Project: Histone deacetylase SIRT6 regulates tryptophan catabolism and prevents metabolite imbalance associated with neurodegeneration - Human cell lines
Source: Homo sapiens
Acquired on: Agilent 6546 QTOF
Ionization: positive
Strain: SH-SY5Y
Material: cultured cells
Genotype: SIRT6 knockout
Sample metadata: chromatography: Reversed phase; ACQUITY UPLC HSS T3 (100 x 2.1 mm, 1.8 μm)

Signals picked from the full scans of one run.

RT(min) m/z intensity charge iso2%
17.70 120.065 6.2e4 - -
17.70 173.201 4.2e4 1 -
17.70 782.492 4.1e4 1 -
17.70 806.492 3.2e4 - -
17.70 856.502 3.2e4 - -
17.70 810.522 2.0e4 1 -
17.72 103.955 6.5e4 - -
17.72 857.511 4.1e4 1 -
17.72 504.359 3.8e4 1 -
17.72 831.493 3.7e4 1 -
17.72 76.039 2.8e4 - -
17.72 169.058 2.7e4 - -
17.72 374.036 2.2e4 - -
17.74 148.060 1.2e5 1 -
17.74 760.510 7.0e4 1 -
17.74 784.510 6.8e4 1 -
17.74 725.555 5.6e4 1 13
17.74 803.466 5.1e4 1 -
17.74 807.499 5.0e4 1 -
17.74 834.521 4.9e4 1 -
17.74 909.544 4.2e4 1 -
17.74 352.054 4.2e4 - -
17.74 840.573 3.1e4 1 22
17.74 718.537 2.2e4 1 -
17.74 781.484 1.9e4 - -
17.74 346.046 1.7e4 - -
17.74 845.455 1.6e4 1 -
17.76 124.087 1.4e5 1 -
17.76 703.573 5.7e4 1 14
17.76 786.525 4.6e4 1 -
17.76 547.471 4.5e4 1 -
17.76 788.541 3.8e4 1 -
17.76 105.954 2.6e4 - -
17.76 734.495 2.4e4 1 -
17.76 106.049 2.2e4 - -
17.76 887.561 1.8e4 1 -
17.76 833.513 1.8e4 - -
17.76 521.455 1.7e4 1 -
17.76 744.552 1.7e4 1 -
17.76 481.286 1.6e4 - -
17.78 182.962 4.7e4 1 -
17.80 265.111 1.3e5 1 -
17.80 100.112 5.6e4 - -
17.80 134.045 2.6e4 - -
17.82 158.165 4.0e4 - -
17.84 863.419 2.2e4 1 50
17.84 433.213 1.9e4 2 -
17.84 846.476 1.6e4 1 54
17.87 380.209 6.2e4 1 40
17.87 211.946 3.5e4 - -
17.87 938.448 2.8e4 2 -
17.87 444.255 2.1e4 2 -
17.89 291.889 1.3e5 1 78
17.89 801.904 1.1e5 2 -
17.89 101.964 9.7e4 - -
17.89 332.915 9.0e4 1 84
17.89 174.956 8.6e4 - -
17.89 74.032 6.6e4 - -
17.89 74.530 6.5e4 - -
17.89 100.957 5.0e4 - -
17.89 53.018 4.9e4 - -
17.89 114.016 4.3e4 - -
17.89 423.742 4.2e4 2 -
17.89 202.996 4.1e4 - -
17.89 147.952 4.0e4 - -
17.89 295.881 3.8e4 - -
17.89 94.045 3.7e4 - -
17.89 144.957 3.7e4 - -
17.89 144.990 3.3e4 - -
17.89 322.887 3.1e4 - -
17.89 324.883 3.0e4 - -
17.89 257.939 2.7e4 - -
17.89 72.990 2.7e4 - -
17.89 336.907 2.6e4 - -
17.89 99.512 2.3e4 - -
17.89 115.964 2.0e4 - -
17.89 169.046 2.0e4 - -
17.89 204.991 1.9e4 - -
17.89 424.741 1.8e4 2 -
17.89 304.921 1.8e4 - -
17.89 82.537 1.8e4 - -
17.89 146.988 1.7e4 - -
17.89 103.962 1.6e4 - -
17.91 112.519 1.2e5 - -
17.91 98.961 1.2e5 - -
17.91 71.990 7.1e4 - -
17.91 226.012 6.6e4 1 41
17.91 126.960 6.4e4 - -
17.91 138.980 6.2e4 - -
17.91 176.953 6.2e4 - -
17.91 93.005 4.1e4 - -
17.91 126.967 4.0e4 - -
17.91 432.213 3.1e4 2 -
17.91 952.463 3.0e4 2 -
17.91 71.492 2.7e4 - -
17.91 139.988 2.4e4 - -
17.91 70.495 2.4e4 - -
17.91 843.879 2.0e4 2 -
17.91 178.949 1.6e4 - -
17.91 97.953 1.6e4 - -
17.93 284.910 4.8e4 1 42
17.93 288.892 2.2e4 - -
17.93 273.916 2.2e4 - -
17.93 534.938 2.0e4 3 -
17.95 544.282 3.2e4 3 -
17.95 156.076 2.0e4 - -
17.95 256.915 1.7e4 - -
17.97 110.008 1.2e5 - -
17.97 195.993 8.7e4 1 -
17.97 102.034 7.6e4 - -
17.97 154.967 4.8e4 1 -
17.97 109.521 4.5e4 - -
17.97 792.918 4.1e4 2 -
17.97 84.960 3.7e4 - -
17.97 814.421 3.6e4 2 -
17.97 68.495 2.8e4 - -
17.97 130.521 2.3e4 - -
17.97 800.405 2.0e4 2 -
17.97 414.756 1.7e4 2 -
17.99 82.022 7.6e4 - -
17.99 806.933 7.2e4 2 -
17.99 87.509 4.4e4 - -
17.99 171.959 4.4e4 - -
17.99 83.517 2.9e4 - -
17.99 110.509 2.0e4 - -
17.99 173.956 1.6e4 - -
18.01 947.452 4.0e4 2 -
18.03 140.068 6.7e4 - -
18.05 787.960 1.3e5 2 -
18.05 184.073 7.4e4 - -
18.05 773.944 5.9e4 2 -
18.05 722.414 2.6e4 2 -
18.05 814.966 2.0e4 2 -
18.05 639.223 1.7e4 - -
18.07 366.139 1.2e5 1 -
18.07 890.654 3.7e4 1 -
18.07 704.356 3.0e4 3 -
18.07 938.463 2.8e4 2 -
18.07 924.501 2.5e4 2 -
18.07 631.970 1.7e4 3 -
18.09 788.963 6.0e4 1 -
18.09 970.982 1.9e4 2 -
18.12 980.995 6.9e4 2 -
18.12 152.477 3.3e4 2 -
18.12 789.465 2.8e4 - -
18.12 879.456 1.8e4 2 -
18.12 991.986 1.8e4 2 -
18.12 108.961 1.7e4 - -
18.14 348.070 3.7e4 - -
18.14 654.333 3.4e4 3 -
18.14 745.249 2.1e4 1 -
18.14 125.964 1.6e4 - -
18.16 149.988 9.8e4 1 -
18.16 96.011 3.6e4 - -
18.16 934.008 2.9e4 2 -
18.16 918.685 2.6e4 - -
18.16 181.977 1.9e4 - -
18.18 292.102 5.6e4 1 -
18.18 140.951 4.8e4 - -
18.18 930.482 2.8e4 2 -
18.18 655.002 1.9e4 - -
18.18 946.953 1.9e4 - -
18.20 919.492 7.8e4 2 -
18.20 613.330 2.8e4 3 -
18.20 454.154 2.6e4 - -
18.20 116.524 1.9e4 - -
18.20 941.472 1.7e4 - -
18.22 933.507 3.2e4 - -
18.26 884.739 3.3e4 3 -
18.26 917.068 2.3e4 1 -
18.30 122.089 1.6e4 - -
18.32 916.398 1.7e4 3 -
18.35 917.403 2.0e4 - -
18.35 165.983 2.0e4 - -
18.39 758.013 2.4e4 3 -
18.41 172.956 7.7e4 - -
18.41 174.955 3.7e4 - -
18.41 925.742 2.8e4 3 -
18.41 749.342 1.8e4 3 -
18.41 162.907 1.8e4 - -
18.47 763.345 3.5e4 1 -
18.47 764.014 2.3e4 - -
18.49 282.910 7.9e4 1 -
18.49 241.883 4.1e4 1 -
18.55 763.679 3.3e4 - -
18.83 97.529 1.8e4 - -
18.95 77.015 1.7e4 - -
19.12 199.029 4.0e4 - -
19.12 261.491 1.7e4 - -
19.14 174.953 4.4e4 - -
19.14 118.094 3.4e4 1 -
19.16 200.994 4.1e4 - -
19.16 98.512 3.1e4 - -
19.26 287.888 7.4e4 - -
19.26 139.963 6.4e4 - -
19.26 209.945 1.7e4 - -
19.29 172.956 1.3e5 - -
19.29 153.982 5.3e4 2 -
19.29 181.988 4.8e4 - -
19.29 109.943 4.7e4 - -
19.29 140.961 3.7e4 - -
19.29 247.943 2.0e4 - -
19.29 127.961 1.8e4 - -
19.31 81.937 7.7e4 - -
19.31 97.969 7.6e4 - -
19.31 110.521 6.4e4 - -
19.31 72.937 2.6e4 - -
19.33 180.989 9.8e4 - -
19.33 109.022 3.7e4 - -
19.33 131.930 3.2e4 - -
19.33 328.915 2.1e4 - -
19.37 371.949 1.9e4 - -
19.39 112.956 5.7e4 - -
19.39 304.891 2.8e4 1 -
19.39 160.965 1.6e4 - -
19.41 113.963 4.5e4 - -
19.41 318.886 1.6e4 - -
19.43 143.959 2.4e4 - -
19.47 147.970 5.2e4 - -
19.52 328.433 2.1e4 2 -
19.54 348.946 6.1e4 2 -
19.56 127.457 2.5e4 - -
19.60 117.935 3.0e4 - -
19.64 357.448 2.3e4 - -
19.66 351.435 3.5e4 - -
